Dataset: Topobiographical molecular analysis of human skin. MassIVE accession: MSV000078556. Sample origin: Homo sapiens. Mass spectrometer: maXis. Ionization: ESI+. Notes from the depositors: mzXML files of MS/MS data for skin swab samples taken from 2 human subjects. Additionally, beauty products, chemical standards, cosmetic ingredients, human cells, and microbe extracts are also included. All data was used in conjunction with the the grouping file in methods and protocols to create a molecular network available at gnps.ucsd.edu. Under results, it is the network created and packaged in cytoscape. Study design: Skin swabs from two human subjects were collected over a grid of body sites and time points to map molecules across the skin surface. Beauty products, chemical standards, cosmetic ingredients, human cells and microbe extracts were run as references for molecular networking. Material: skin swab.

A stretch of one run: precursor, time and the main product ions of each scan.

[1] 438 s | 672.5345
105.067(3.0%)|133.088(5.0%)|141.096(2.9%)|141.165(3.8%)|153.103(2.9%)|163.076(5.6%)|177.108(3.2%)|178.116(3.6%)|
184.990(3.2%)|203.144(3.3%)|225.060(2.9%)|236.149(2.9%)|246.140(2.9%)|263.934(3.2%)|265.164(4.8%)|284.183(3.2%)|
285.281(7.7%)|327.253(3.2%)|329.301(3.6%)|337.109(3.7%)|437.300(3.4%)|467.344(3.0%)|613.491(3.4%)|653.441(3.0%)|
655.496(28.7%)|656.503(8.2%)|670.436(5.3%)|672.527(100.0%)

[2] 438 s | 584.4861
127.149(2.5%)|133.086(12.1%)|141.165(2.4%)|177.112(12.8%)|221.139(6.4%)|241.254(3.1%)|265.165(5.7%)|283.175(2.5%)|
285.279(12.9%)|309.192(3.6%)|327.202(5.2%)|329.305(10.2%)|330.313(2.8%)|371.227(17.6%)|479.390(2.3%)|523.413(4.7%)|
567.447(100.0%)|568.450(33.9%)|569.453(4.9%)|570.452(2.2%)

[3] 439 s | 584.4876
133.086(13.1%)|177.112(11.4%)|221.138(6.3%)|241.254(2.1%)|265.165(3.8%)|285.280(14.4%)|286.281(2.5%)|309.190(2.2%)|
327.200(2.3%)|329.305(9.8%)|330.306(2.9%)|353.217(2.5%)|371.227(13.0%)|372.232(3.8%)|567.448(100.0%)|568.451(28.1%)|
569.453(6.5%)

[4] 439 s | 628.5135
103.078(5.5%)|117.100(5.5%)|127.147(5.7%)|131.071(10.5%)|133.085(27.3%)|135.115(5.9%)|177.112(20.2%)|178.115(4.8%)|
223.155(4.8%)|241.251(5.5%)|265.163(4.8%)|270.273(8.5%)|283.184(7.5%)|285.278(19.2%)|286.295(5.0%)|305.277(5.0%)|
309.196(9.3%)|329.306(18.2%)|339.215(5.0%)|353.220(6.1%)|373.330(5.3%)|381.297(5.0%)|401.330(5.7%)|415.251(18.6%)|
416.262(9.5%)|611.473(100.0%)|612.474(35.7%)|613.480(15.8%)

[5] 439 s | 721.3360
105.033(69.9%)|117.093(17.6%)|123.043(25.5%)|167.007(15.0%)|177.089(85.6%)|178.096(24.8%)|184.101(14.4%)|232.074(83.7%)|
233.081(21.6%)|243.102(15.7%)|250.085(100.0%)|251.090(22.2%)|252.159(15.0%)|275.180(16.4%)|276.156(15.0%)|313.157(14.4%)|
361.229(15.7%)|361.270(23.5%)|363.289(15.0%)|365.134(88.9%)|367.181(15.0%)|384.197(17.6%)|400.251(17.0%)|442.299(15.0%)|
550.802(17.6%)|687.399(23.5%)|718.359(19.6%)|719.456(15.0%)

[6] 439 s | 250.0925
105.034(10.5%)|151.054(9.6%)|152.063(3.4%)|157.030(2.7%)|163.051(2.1%)|165.071(2.8%)|169.064(3.4%)|176.062(24.1%)|
177.066(4.3%)|178.077(9.2%)|179.061(2.5%)|179.081(2.5%)|182.097(2.5%)|183.078(3.1%)|197.063(2.4%)|202.065(3.7%)|
203.074(26.2%)|204.078(26.9%)|205.079(6.8%)|220.077(2.0%)|232.076(100.0%)|233.079(21.1%)|234.082(3.0%)

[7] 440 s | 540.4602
133.086(15.4%)|177.112(14.5%)|197.227(3.1%)|221.138(5.8%)|239.151(2.1%)|283.174(2.6%)|285.280(9.9%)|286.281(2.4%)|
309.190(2.7%)|327.202(18.4%)|328.204(3.4%)|329.305(8.7%)|435.370(2.3%)|523.420(100.0%)|524.423(33.1%)|525.427(7.7%)

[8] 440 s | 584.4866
133.086(13.0%)|161.118(3.3%)|177.112(13.3%)|221.137(8.6%)|239.144(2.9%)|242.253(3.2%)|265.166(5.6%)|283.178(2.3%)|
284.189(2.4%)|285.280(7.2%)|286.285(3.7%)|327.204(4.0%)|329.303(6.9%)|330.303(2.1%)|347.322(2.3%)|353.210(2.3%)|
371.227(10.9%)|372.232(5.5%)|373.329(4.3%)|435.377(2.9%)|479.396(2.5%)|523.422(2.9%)|567.446(100.0%)|568.449(22.3%)|
569.453(11.2%)

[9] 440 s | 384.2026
98.973(11.1%)|112.073(11.1%)|131.053(11.7%)|157.017(11.7%)|186.125(11.7%)|194.193(11.7%)|207.096(14.0%)|207.213(12.3%)|
211.170(14.0%)|216.093(12.3%)|220.975(12.3%)|228.076(18.7%)|251.088(25.7%)|251.124(11.1%)|252.096(12.3%)|253.090(12.9%)|
263.250(14.6%)|272.069(100.0%)|273.070(22.8%)|282.159(12.3%)|299.190(13.4%)|313.245(12.3%)|316.664(12.3%)|337.163(19.3%)|
339.237(14.0%)|368.384(12.3%)|375.237(13.4%)|382.328(14.0%)

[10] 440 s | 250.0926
95.086(2.5%)|105.034(5.6%)|119.087(3.6%)|121.029(2.5%)|125.093(2.6%)|127.053(2.9%)|139.038(3.6%)|147.046(3.4%)|
151.053(5.6%)|157.038(3.9%)|163.053(3.4%)|169.065(4.7%)|172.987(3.0%)|175.091(3.0%)|176.061(25.8%)|177.068(3.5%)|
178.075(10.1%)|179.060(4.8%)|179.081(2.6%)|182.096(2.7%)|202.064(5.0%)|203.073(24.9%)|204.080(18.8%)|205.083(3.0%)|
208.090(3.4%)|232.076(100.0%)|233.078(22.1%)|234.080(2.7%)

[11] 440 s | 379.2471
105.033(4.1%)|176.062(4.1%)|177.068(4.8%)|178.076(2.7%)|203.073(6.1%)|204.080(13.5%)|205.083(2.7%)|232.076(22.6%)|
233.079(3.9%)|250.087(100.0%)|251.088(15.7%)|252.093(3.8%)|377.302(2.1%)

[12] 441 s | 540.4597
133.086(19.3%)|177.112(12.0%)|178.121(3.1%)|221.141(7.8%)|239.149(2.2%)|241.258(5.4%)|265.166(6.2%)|283.174(2.3%)|
285.279(9.3%)|286.283(3.0%)|309.196(2.6%)|327.202(16.5%)|328.204(3.6%)|329.308(11.7%)|330.307(2.3%)|435.361(2.7%)|
436.372(2.5%)|479.397(2.4%)|523.420(100.0%)|524.424(37.8%)|525.425(5.6%)

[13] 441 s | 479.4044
105.070(8.2%)|113.133(9.2%)|117.093(8.9%)|127.149(15.7%)|133.085(100.0%)|141.163(24.3%)|177.112(60.7%)|178.116(12.8%)|
197.227(13.4%)|198.230(11.8%)|221.141(19.0%)|239.149(21.6%)|241.253(22.6%)|265.165(12.1%)|269.249(11.8%)|271.229(7.9%)|
283.176(75.4%)|284.181(12.8%)|285.277(26.9%)|286.285(18.4%)|295.266(8.9%)|299.194(8.9%)|329.304(11.5%)|355.084(8.2%)|
373.717(8.5%)|435.364(13.8%)|443.352(8.5%)|477.315(12.8%)

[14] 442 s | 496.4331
133.086(12.5%)|177.112(15.6%)|221.138(2.9%)|241.250(2.2%)|265.165(2.0%)|283.175(20.3%)|284.179(4.1%)|285.279(10.8%)|
286.282(2.5%)|329.304(5.2%)|479.395(100.0%)|480.396(29.9%)|481.401(4.6%)

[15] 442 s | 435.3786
109.067(8.8%)|121.031(8.1%)|125.135(9.8%)|127.152(18.9%)|133.086(94.4%)|134.089(15.1%)|141.164(14.0%)|143.118(8.1%)|
147.106(8.4%)|151.096(16.5%)|156.099(8.1%)|156.186(8.1%)|177.112(70.5%)|178.114(9.8%)|195.122(14.0%)|197.229(26.3%)|
203.174(8.4%)|221.133(14.7%)|229.192(8.4%)|239.148(100.0%)|240.154(35.8%)|241.253(19.7%)|247.172(14.0%)|285.278(41.7%)|
286.164(9.1%)|391.340(14.7%)|417.246(9.1%)|418.388(8.4%)

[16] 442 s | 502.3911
137.131(61.1%)|141.113(61.1%)|153.127(72.2%)|158.110(63.9%)|159.031(66.7%)|161.129(61.1%)|186.130(72.2%)|193.095(61.1%)|
199.142(63.9%)|213.112(63.9%)|223.099(58.3%)|227.132(58.3%)|257.185(66.7%)|291.119(61.1%)|297.772(61.1%)|299.263(58.3%)|
315.184(61.1%)|372.450(61.1%)|383.233(58.3%)|415.212(61.1%)|467.346(100.0%)|469.368(63.9%)|470.349(61.1%)|483.815(58.3%)|
499.371(58.3%)|499.429(94.4%)|500.397(88.9%)|500.585(58.3%)

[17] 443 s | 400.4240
95.088(10.9%)|97.066(9.6%)|120.088(8.3%)|123.115(10.0%)|147.859(9.2%)|179.184(8.3%)|195.061(9.6%)|208.130(8.3%)|
221.226(9.6%)|234.155(9.2%)|245.111(8.3%)|263.237(10.0%)|294.873(8.3%)|301.099(8.3%)|319.206(8.3%)|323.201(8.7%)|
345.310(8.7%)|352.396(9.2%)|364.402(14.4%)|369.716(10.9%)|381.346(9.6%)|382.405(100.0%)|383.410(32.7%)|384.352(8.7%)|
394.216(9.2%)|397.285(10.5%)|397.317(10.0%)|398.369(9.2%)

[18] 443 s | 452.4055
133.086(15.2%)|177.113(8.3%)|239.149(21.4%)|240.151(2.6%)|241.252(2.7%)|285.278(6.3%)|329.305(3.5%)|435.368(100.0%)|
436.370(19.5%)|437.375(5.1%)

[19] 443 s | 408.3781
133.085(19.4%)|151.096(3.0%)|177.111(9.4%)|195.123(25.0%)|196.125(4.0%)|197.226(3.1%)|241.253(2.2%)|285.278(3.8%)|
347.316(2.3%)|391.342(100.0%)|392.344(25.7%)|393.347(4.6%)

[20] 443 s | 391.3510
97.105(5.7%)|107.070(10.3%)|111.114(10.3%)|114.139(7.1%)|117.090(6.0%)|124.123(6.3%)|126.134(8.5%)|133.086(87.5%)|
134.090(18.2%)|135.099(10.3%)|140.073(6.3%)|141.162(10.0%)|149.027(7.1%)|151.097(17.9%)|177.111(35.9%)|195.122(100.0%)|
196.129(12.0%)|197.225(16.2%)|213.116(7.1%)|252.058(11.4%)|285.285(12.5%)|286.284(10.0%)|303.293(11.7%)|314.161(6.3%)|
346.789(7.4%)|367.189(6.0%)|377.328(6.8%)|389.401(6.8%)

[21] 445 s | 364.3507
95.084(2.5%)|105.031(5.1%)|107.070(5.5%)|111.119(2.7%)|113.135(2.9%)|114.971(2.2%)|132.975(2.2%)|133.085(32.9%)|
134.089(4.3%)|135.085(2.3%)|151.097(100.0%)|152.101(9.5%)|163.079(2.5%)|165.078(2.3%)|165.124(2.3%)|198.229(3.4%)|
199.145(2.6%)|241.253(6.1%)|242.253(2.4%)|255.215(2.3%)|273.256(2.3%)|285.278(4.8%)|318.951(2.3%)|320.284(3.2%)|
343.203(2.3%)|347.315(73.5%)|348.319(23.4%)|349.319(4.7%)

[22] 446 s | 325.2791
97.068(33.3%)|111.082(36.7%)|137.129(33.3%)|153.125(41.7%)|167.138(31.7%)|183.091(36.7%)|185.120(31.7%)|194.166(31.7%)|
215.853(43.3%)|223.209(31.7%)|228.080(31.7%)|242.281(41.7%)|274.164(48.4%)|283.188(35.0%)|285.270(48.4%)|301.212(43.3%)|
302.172(38.3%)|304.885(31.7%)|305.166(35.0%)|310.318(61.7%)|311.292(100.0%)

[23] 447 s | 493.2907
109.071(5.9%)|110.971(5.0%)|111.080(5.9%)|140.900(5.0%)|143.106(4.6%)|149.134(5.0%)|163.002(4.6%)|179.134(4.8%)|
191.025(4.8%)|205.192(5.2%)|209.112(4.6%)|229.204(4.6%)|253.126(5.4%)|257.225(4.8%)|261.186(4.8%)|277.204(4.8%)|
283.265(4.6%)|294.241(5.0%)|347.216(8.1%)|389.230(6.1%)|392.352(5.0%)|396.311(4.8%)|413.323(100.0%)|414.326(30.7%)|
456.341(4.8%)|475.810(5.4%)|491.337(6.1%)|491.377(5.2%)

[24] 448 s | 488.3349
107.074(5.2%)|125.131(5.2%)|141.163(5.4%)|163.073(5.7%)|176.874(5.2%)|181.124(6.1%)|182.110(6.1%)|187.102(6.4%)|
195.122(9.1%)|197.116(6.9%)|205.123(5.2%)|211.115(5.9%)|217.110(9.6%)|238.228(5.4%)|243.129(5.2%)|286.278(5.9%)|
298.022(5.2%)|329.204(5.7%)|391.342(100.0%)|392.342(24.6%)|408.365(6.1%)|449.145(6.6%)|455.365(5.4%)|456.350(5.9%)|
467.407(8.4%)|470.387(5.4%)|473.294(5.4%)|478.333(5.4%)

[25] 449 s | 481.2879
107.084(47.8%)|133.101(54.3%)|141.110(78.3%)|175.117(47.8%)|197.166(54.3%)|205.206(47.8%)|207.030(47.8%)|210.114(58.7%)|
227.102(47.8%)|238.219(43.5%)|239.094(54.3%)|240.082(52.2%)|246.140(54.3%)|253.221(52.2%)|254.206(54.3%)|271.222(47.8%)|
313.228(47.8%)|325.213(43.5%)|332.731(47.8%)|339.218(52.2%)|361.164(56.5%)|387.357(52.2%)|408.254(52.2%)|441.356(47.8%)|
463.340(52.2%)|466.385(100.0%)|467.391(47.8%)|479.339(82.6%)

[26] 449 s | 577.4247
105.067(10.4%)|132.111(12.6%)|135.041(12.2%)|137.131(14.4%)|141.114(12.6%)|155.097(11.7%)|177.110(21.6%)|197.155(10.4%)|
219.105(14.0%)|261.109(27.5%)|278.221(14.9%)|301.164(18.5%)|309.279(100.0%)|310.284(35.6%)|313.277(15.8%)|317.093(10.4%)|
318.730(10.4%)|322.333(13.5%)|337.107(15.8%)|395.366(13.5%)|435.290(12.6%)|544.380(11.7%)|555.350(14.9%)|568.889(27.0%)|
569.406(19.4%)|569.901(15.8%)|571.871(10.8%)|575.382(20.7%)

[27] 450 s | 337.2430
105.033(37.7%)|121.099(41.5%)|139.075(35.9%)|149.025(100.0%)|151.097(35.9%)|153.007(39.6%)|164.063(39.6%)|168.021(39.6%)|
182.903(37.7%)|184.099(49.0%)|207.050(37.7%)|231.080(47.2%)|233.073(41.5%)|237.177(35.9%)|250.139(37.7%)|265.253(39.6%)|
285.250(35.9%)|292.896(37.7%)|299.204(39.6%)|302.701(50.9%)|311.201(54.7%)|320.212(41.5%)|320.743(47.2%)|323.376(37.7%)|
325.211(37.7%)|335.183(28.3%)|335.242(35.9%)

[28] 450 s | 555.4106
95.085(6.4%)|109.103(6.6%)|117.098(6.9%)|124.077(6.9%)|181.103(6.6%)|203.141(8.5%)|211.135(6.6%)|218.094(8.2%)|
221.133(7.4%)|239.150(6.6%)|309.278(100.0%)|310.283(38.6%)|409.319(6.6%)|479.378(6.1%)|519.379(9.6%)|523.261(6.6%)|
528.920(6.1%)|535.364(6.9%)|539.394(6.9%)|546.841(7.4%)|546.886(27.1%)|547.381(33.8%)|547.887(10.9%)|548.385(6.9%)|
549.362(20.5%)|549.859(12.2%)|552.390(7.2%)|553.563(8.8%)

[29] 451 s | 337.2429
168.981(57.6%)|211.000(57.6%)|253.142(66.7%)|269.108(75.8%)|298.177(72.7%)|303.165(63.6%)|303.196(81.8%)|319.281(60.6%)|
320.276(87.9%)|333.207(100.0%)

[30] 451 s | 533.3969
109.097(7.1%)|112.083(5.5%)|133.085(28.6%)|143.073(5.5%)|155.062(5.8%)|199.137(6.0%)|235.172(7.1%)|275.146(6.9%)|
309.279(100.0%)|310.280(17.1%)|381.095(6.0%)|393.204(8.2%)|435.370(9.5%)|436.371(11.5%)|452.394(56.3%)|453.395(21.5%)|
454.178(5.8%)|457.348(48.1%)|524.102(6.0%)|524.817(6.7%)|524.869(30.2%)|525.374(24.4%)|525.872(6.2%)|526.381(5.8%)|
527.355(21.5%)|527.852(12.6%)|531.328(13.5%)|531.368(8.9%)

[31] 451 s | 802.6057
115.073(8.5%)|234.106(8.5%)|276.169(14.6%)|283.264(100.0%)|284.268(25.2%)|285.273(8.1%)|291.112(8.1%)|311.208(9.8%)|
336.155(8.9%)|337.111(8.5%)|339.189(8.9%)|343.181(9.8%)|363.184(8.1%)|365.136(8.5%)|395.382(8.9%)|423.270(8.1%)|
439.394(8.5%)|468.866(10.2%)|487.331(8.1%)|489.557(11.4%)|491.327(8.5%)|513.866(8.1%)|515.264(8.1%)|598.078(11.0%)|
617.152(9.8%)|736.679(11.4%)|744.389(8.5%)|799.584(10.6%)

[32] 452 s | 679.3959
115.080(4.5%)|116.048(4.1%)|117.094(4.1%)|129.085(4.1%)|133.082(4.1%)|147.079(3.8%)|147.125(5.6%)|170.117(4.3%)|
192.110(4.3%)|196.090(5.2%)|225.042(4.3%)|230.165(4.3%)|265.153(4.5%)|337.026(8.8%)|337.105(45.6%)|338.106(10.2%)|
340.123(4.1%)|355.215(4.5%)|365.136(100.0%)|366.140(27.8%)|367.142(8.6%)|417.770(4.7%)|457.351(10.4%)|459.089(5.0%)|
538.312(4.7%)|567.264(4.5%)|637.305(16.2%)|638.311(6.8%)

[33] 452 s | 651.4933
91.059(7.9%)|103.080(7.4%)|123.080(7.9%)|147.116(12.7%)|166.086(6.8%)|168.106(7.6%)|197.083(9.6%)|261.003(7.1%)|
266.174(7.1%)|295.173(7.1%)|307.721(7.9%)|333.791(6.8%)|337.028(22.7%)|337.105(100.0%)|338.109(34.3%)|339.111(11.3%)|
393.090(12.2%)|425.338(6.8%)|457.351(9.4%)|458.225(7.4%)|475.186(7.4%)|485.259(6.8%)|498.235(7.4%)|538.368(7.1%)|
631.444(9.1%)|637.305(67.7%)|638.311(13.3%)|649.371(9.9%)

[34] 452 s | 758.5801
107.969(9.7%)|163.150(11.4%)|233.152(11.0%)|283.264(100.0%)|284.265(12.7%)|285.278(11.0%)|291.153(9.7%)|337.107(10.6%)|
365.136(14.8%)|366.138(13.6%)|391.194(9.7%)|417.164(9.3%)|453.331(9.3%)|476.830(9.3%)|507.361(9.7%)|530.375(9.3%)|
552.446(9.7%)|625.876(10.2%)|645.344(9.3%)|652.445(9.3%)|719.336(9.7%)|741.527(20.3%)|742.557(18.2%)|743.538(12.7%)|
755.448(9.3%)|755.532(16.9%)|756.387(9.3%)|757.034(10.2%)

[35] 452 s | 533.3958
133.088(5.6%)|239.147(8.7%)|275.152(8.3%)|309.281(13.4%)|310.277(16.1%)|320.180(6.0%)|331.191(5.8%)|410.237(5.6%)|
435.368(31.2%)|436.373(17.9%)|452.395(79.2%)|453.339(6.2%)|453.396(41.7%)|453.441(5.8%)|454.406(11.6%)|457.348(100.0%)|
495.364(5.6%)|497.393(8.9%)|513.373(5.6%)|514.386(6.7%)|515.388(7.8%)|524.873(12.1%)|525.379(8.9%)|526.842(5.4%)|
527.351(9.1%)|527.858(8.3%)|530.383(7.4%)|531.367(15.2%)

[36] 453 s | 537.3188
94.075(3.2%)|104.061(3.1%)|119.051(3.2%)|159.084(3.4%)|187.149(3.2%)|190.169(3.7%)|219.140(3.2%)|221.140(3.2%)|
257.220(4.2%)|309.274(15.6%)|310.280(5.4%)|313.270(3.5%)|364.254(3.4%)|367.212(3.5%)|411.394(3.5%)|429.293(3.7%)|
435.368(3.2%)|435.391(5.1%)|437.381(3.5%)|453.403(3.7%)|457.350(100.0%)|458.353(30.1%)|459.355(5.2%)|499.392(5.2%)|
519.431(3.5%)|521.479(3.2%)|527.367(3.2%)|535.381(8.3%)

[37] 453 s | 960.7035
93.069(3.9%)|107.085(4.1%)|133.088(4.2%)|219.114(3.7%)|276.238(4.9%)|279.224(3.9%)|285.139(4.1%)|293.217(4.1%)|
309.183(3.9%)|309.279(100.0%)|310.284(12.7%)|315.201(3.9%)|367.155(4.4%)|403.112(3.9%)|421.260(3.9%)|453.233(4.2%)|
489.368(3.9%)|502.344(4.2%)|507.332(5.8%)|509.369(4.2%)|534.348(4.4%)|559.286(15.6%)|560.306(6.9%)|919.291(3.9%)|
927.659(4.1%)|943.654(15.9%)|944.664(4.4%)|945.657(4.9%)

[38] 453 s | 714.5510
95.085(7.2%)|113.075(6.2%)|117.089(6.2%)|133.088(7.2%)|146.092(6.2%)|175.989(5.9%)|177.112(6.7%)|213.163(5.9%)|
220.966(6.2%)|253.968(6.2%)|283.263(100.0%)|284.266(20.9%)|298.170(6.4%)|310.191(6.2%)|325.195(6.4%)|417.233(6.2%)|
442.257(7.0%)|491.314(6.4%)|529.789(6.2%)|681.457(9.9%)|683.459(6.2%)|697.506(22.5%)|698.516(15.8%)|710.909(7.0%)|
711.499(9.1%)|712.008(6.4%)|712.476(8.0%)|713.006(9.1%)

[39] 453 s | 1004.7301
115.054(9.1%)|175.146(18.1%)|189.141(9.1%)|199.170(8.7%)|211.095(9.4%)|217.105(9.1%)|219.120(9.1%)|261.160(9.8%)|
299.262(15.7%)|309.278(100.0%)|310.281(24.0%)|327.288(10.2%)|365.139(8.7%)|385.126(9.4%)|401.306(9.4%)|430.306(8.3%)|
439.333(12.6%)|445.311(9.8%)|457.346(13.0%)|487.281(8.3%)|533.342(8.3%)|559.290(21.7%)|560.293(8.3%)|580.146(8.7%)|
603.318(8.3%)|746.034(10.2%)|987.693(9.8%)|988.701(9.1%)

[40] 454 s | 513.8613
123.080(10.4%)|127.078(8.8%)|139.070(10.0%)|177.095(8.8%)|178.111(8.8%)|194.124(8.8%)|203.124(8.8%)|205.089(9.6%)|
239.148(17.9%)|309.276(100.0%)|310.281(25.4%)|362.730(12.1%)|383.384(9.2%)|435.366(57.1%)|437.383(9.6%)|443.266(9.2%)|
496.368(12.1%)|502.855(27.5%)|503.354(14.6%)|503.855(9.6%)|504.378(11.2%)|505.222(10.8%)|505.337(57.1%)|506.333(10.8%)|
507.311(10.0%)|511.369(22.9%)|511.443(11.2%)|511.867(27.1%)

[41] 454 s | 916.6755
91.052(3.2%)|109.101(4.0%)|134.088(3.4%)|175.991(6.1%)|247.935(3.6%)|248.916(4.2%)|250.917(3.6%)|256.966(4.4%)|
309.279(100.0%)|310.279(23.1%)|319.936(8.7%)|321.927(9.7%)|329.977(3.9%)|339.941(4.8%)|341.935(4.9%)|353.209(3.7%)|
433.939(7.1%)|451.954(5.0%)|453.950(6.3%)|543.965(3.6%)|565.961(11.7%)|657.959(4.5%)|677.977(16.7%)|789.987(20.5%)|
899.617(6.8%)|900.636(6.9%)|901.636(3.4%)|901.976(3.7%)

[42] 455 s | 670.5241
80.883(4.0%)|109.106(4.0%)|133.086(7.6%)|146.109(4.4%)|151.114(4.9%)|152.005(4.2%)|155.102(5.1%)|170.206(4.6%)|
221.143(4.4%)|229.120(4.2%)|237.152(4.0%)|263.159(4.2%)|283.262(100.0%)|284.266(14.8%)|328.224(4.2%)|334.282(4.6%)|
353.221(7.2%)|360.005(6.1%)|365.139(7.4%)|401.234(4.2%)|422.346(4.2%)|501.391(4.7%)|518.831(4.2%)|584.387(4.9%)|
626.448(4.6%)|653.482(8.5%)|654.489(9.1%)|655.488(5.5%)

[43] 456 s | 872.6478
95.082(3.2%)|121.099(3.6%)|133.087(4.2%)|135.118(2.9%)|149.095(3.2%)|150.065(3.2%)|151.112(3.4%)|179.142(2.9%)|
185.117(3.4%)|194.066(3.1%)|205.112(3.2%)|221.136(2.9%)|309.278(100.0%)|310.283(21.2%)|311.291(6.4%)|321.042(3.6%)|
324.095(3.9%)|364.800(3.1%)|367.136(3.4%)|371.254(3.5%)|465.343(3.1%)|483.362(4.2%)|504.315(3.2%)|527.330(3.1%)|
530.366(3.1%)|625.826(3.9%)|855.605(7.0%)|856.601(5.8%)

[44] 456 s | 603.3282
107.012(28.4%)|107.084(24.7%)|137.096(25.9%)|142.938(39.5%)|151.085(25.9%)|173.152(27.2%)|177.117(33.3%)|179.190(33.3%)|
185.074(30.9%)|188.127(25.9%)|197.133(27.2%)|201.173(32.1%)|215.138(33.3%)|261.104(28.4%)|323.258(28.4%)|355.807(27.2%)|
365.132(100.0%)|366.165(25.9%)|409.307(28.4%)|437.333(25.9%)|439.815(27.2%)|484.374(44.4%)|524.439(27.2%)|527.371(28.4%)|
581.373(25.9%)|582.346(28.4%)|583.407(28.4%)|601.362(29.6%)

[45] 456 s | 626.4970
93.073(5.8%)|109.102(4.9%)|133.093(7.0%)|141.130(4.9%)|143.087(4.7%)|149.134(4.7%)|157.099(5.6%)|177.112(13.5%)|
195.098(4.7%)|255.208(5.3%)|283.155(4.9%)|283.265(100.0%)|284.268(27.1%)|286.080(4.9%)|295.222(4.9%)|323.727(5.3%)|
365.131(4.9%)|395.247(5.8%)|439.373(4.9%)|451.255(4.9%)|545.398(12.6%)|554.415(5.6%)|563.761(5.3%)|564.243(6.0%)|
609.455(36.7%)|610.464(10.0%)|611.444(7.3%)|624.499(7.3%)

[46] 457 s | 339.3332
107.085(12.4%)|109.101(7.8%)|113.100(5.2%)|121.101(6.6%)|125.096(5.0%)|126.100(4.8%)|135.118(9.2%)|136.120(4.8%)|
137.133(10.2%)|140.118(5.0%)|149.132(10.6%)|151.149(9.2%)|153.129(6.8%)|177.171(5.4%)|185.136(4.8%)|185.156(5.6%)|
195.179(5.2%)|209.192(8.2%)|213.192(7.0%)|219.210(14.6%)|223.209(5.6%)|234.237(5.4%)|255.235(5.0%)|277.151(5.4%)|
303.305(8.8%)|304.309(5.4%)|337.103(100.0%)|337.229(5.8%)

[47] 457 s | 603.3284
142.938(100.0%)|151.035(60.0%)|175.135(24.4%)|193.046(26.7%)|195.060(53.4%)|209.151(25.6%)|213.994(28.9%)|221.079(32.2%)|
232.133(26.7%)|239.085(61.1%)|243.114(26.7%)|255.234(25.6%)|261.115(35.6%)|309.128(40.0%)|327.201(44.5%)|347.255(26.7%)|
365.138(65.5%)|366.144(37.8%)|411.312(32.2%)|411.355(34.5%)|412.363(27.8%)|481.801(26.7%)|483.377(38.9%)|484.367(51.1%)|
485.365(33.4%)|523.363(35.6%)|599.299(26.7%)|600.400(26.7%)

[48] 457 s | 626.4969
109.978(5.6%)|124.084(4.1%)|133.103(4.6%)|222.145(4.4%)|233.152(4.8%)|254.165(4.8%)|255.269(5.0%)|277.148(4.3%)|
283.261(33.1%)|284.269(11.8%)|295.190(5.0%)|311.222(4.4%)|337.103(5.0%)|353.220(4.3%)|369.337(4.8%)|378.259(4.6%)|
401.326(4.3%)|494.863(5.2%)|495.810(5.4%)|501.384(4.4%)|545.403(100.0%)|546.404(47.8%)|547.414(11.6%)|607.434(5.8%)|
609.458(13.1%)|610.465(5.0%)|615.449(5.6%)|623.457(6.0%)

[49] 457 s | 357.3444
97.098(10.0%)|105.034(39.1%)|111.116(13.6%)|123.119(13.0%)|135.115(15.5%)|139.110(18.9%)|149.131(14.8%)|154.130(10.0%)|
163.075(100.0%)|163.147(18.4%)|165.163(10.7%)|167.142(22.0%)|177.165(11.6%)|181.159(8.4%)|191.179(19.5%)|195.176(13.2%)|
205.195(13.6%)|209.190(11.1%)|213.186(14.3%)|219.209(12.3%)|223.207(18.6%)|237.223(15.2%)|265.251(8.9%)|303.305(35.4%)|
304.308(17.7%)|321.316(55.9%)|322.318(19.5%)|355.279(14.6%)

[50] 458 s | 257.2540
95.083(50.6%)|97.064(26.4%)|101.059(52.9%)|103.077(56.3%)|109.100(49.5%)|111.118(26.4%)|117.092(39.1%)|121.102(100.0%)|
123.119(49.5%)|125.097(39.1%)|137.131(63.2%)|139.117(31.0%)|143.105(66.7%)|144.112(34.5%)|145.104(27.6%)|145.126(51.7%)|
149.134(26.4%)|159.136(97.7%)|163.073(26.4%)|167.141(50.6%)|173.149(43.7%)|177.165(46.0%)|179.134(28.7%)|187.164(72.4%)|
191.164(26.4%)|215.201(54.0%)|219.210(44.8%)|231.740(28.7%)

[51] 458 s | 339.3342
111.116(4.5%)|121.101(3.0%)|125.095(2.0%)|135.118(2.3%)|137.131(3.2%)|139.115(2.1%)|142.123(2.0%)|149.132(5.8%)|
153.124(2.3%)|163.074(3.0%)|163.145(2.6%)|167.141(5.2%)|177.163(3.2%)|181.158(2.9%)|207.210(2.3%)|219.206(2.9%)|
223.203(5.2%)|233.232(2.3%)|237.221(2.7%)|239.238(3.1%)|247.239(2.3%)|251.237(3.0%)|258.254(3.2%)|295.293(2.6%)|
303.305(6.7%)|312.760(2.4%)|321.313(4.7%)|337.105(100.0%)
